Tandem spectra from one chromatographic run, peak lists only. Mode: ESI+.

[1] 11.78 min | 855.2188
355.0652 = 100; 445.1252 = 43; 371.0948 = 42; 356.0712 = 41; 226.9521 = 35; 448.1234 = 35; 851.7446 = 33; 358.0635 = 30; 297.0807 = 28; 267.0041 = 27

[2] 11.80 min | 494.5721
494.5656 = 100; 226.9524 = 11; 242.2886 = 7; 455.3081 = 6; 362.9225 = 6; 456.3318 = 6; 491.3041 = 5; 492.3742 = 5; 257.1201 = 4; 399.3742 = 4

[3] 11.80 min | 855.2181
855.2072 = 100; 356.0704 = 27; 357.0675 = 23; 445.1209 = 21; 341.0101 = 20; 371.1021 = 19; 355.0693 = 18; 852.7385 = 18; 267.0002 = 15; 373.0982 = 15

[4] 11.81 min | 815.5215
815.5109 = 100; 577.5151 = 18; 239.0962 = 16; 355.0720 = 13; 813.6142 = 13; 173.1268 = 9; 200.9570 = 9; 265.9659 = 9; 149.0470 = 9; 226.9534 = 9

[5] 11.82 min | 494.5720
494.5661 = 100; 226.9490 = 11; 158.9640 = 10; 492.2955 = 10; 455.3183 = 9; 491.3065 = 7; 447.4132 = 6; 456.3250 = 6; 384.8556 = 6; 107.9706 = 5

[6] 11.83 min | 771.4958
771.4857 = 100; 226.9506 = 20; 498.9062 = 19; 184.0705 = 14; 769.4850 = 11; 430.9199 = 11; 566.8907 = 10; 195.0029 = 10; 101.9514 = 9; 768.6757 = 8

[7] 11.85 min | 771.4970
771.4880 = 100; 769.4940 = 22; 226.9519 = 17; 158.9625 = 16; 498.8962 = 15; 195.0007 = 13; 362.9335 = 12; 430.9070 = 11; 387.3191 = 9; 603.1068 = 9

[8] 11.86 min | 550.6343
550.6289 = 100; 270.2754 = 22; 481.2678 = 21; 311.2966 = 16; 214.1505 = 13; 548.6089 = 13; 548.8536 = 12; 283.2661 = 12; 535.3642 = 12; 548.4678 = 12

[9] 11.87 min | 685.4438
683.4341 = 100; 685.4362 = 87; 614.3563 = 8; 682.4311 = 7; 221.0921 = 6; 521.2596 = 5; 445.1896 = 5; 135.1163 = 5; 183.0650 = 5; 340.9551 = 5

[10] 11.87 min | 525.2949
525.2894 = 100; 522.5616 = 42; 523.5621 = 31; 480.5203 = 12; 522.3441 = 10; 455.3076 = 8; 463.2669 = 7; 158.1548 = 7; 381.2613 = 6; 490.2926 = 6

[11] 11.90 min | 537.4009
535.3268 = 100; 284.2950 = 47; 265.9604 = 37; 282.2854 = 25; 285.2958 = 25; 139.0439 = 21; 226.9484 = 21; 355.2133 = 20; 498.9260 = 18; 389.1614 = 17

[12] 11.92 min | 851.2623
355.0722 = 100; 371.1014 = 43; 447.1195 = 35; 356.0719 = 35; 373.0906 = 35; 281.0518 = 33; 226.9552 = 32; 266.9981 = 32; 357.0702 = 29; 359.0335 = 29

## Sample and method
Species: Pseudomonas
Acquired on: maXis
Preparation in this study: Bacterial cultures extracted with ethyl acetate or methanol; LC-MS on a maXis qTOF.
Study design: Pseudomonas isolates from human cystic fibrosis lungs were cultured and extracted with ethyl acetate or methanol for metabolomics. Controls are solvent or medium blanks. The design compares extraction solvents across isolates.
Run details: extract: ethyl acetate
Data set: Pseudomonas Isolates HumanLung CF
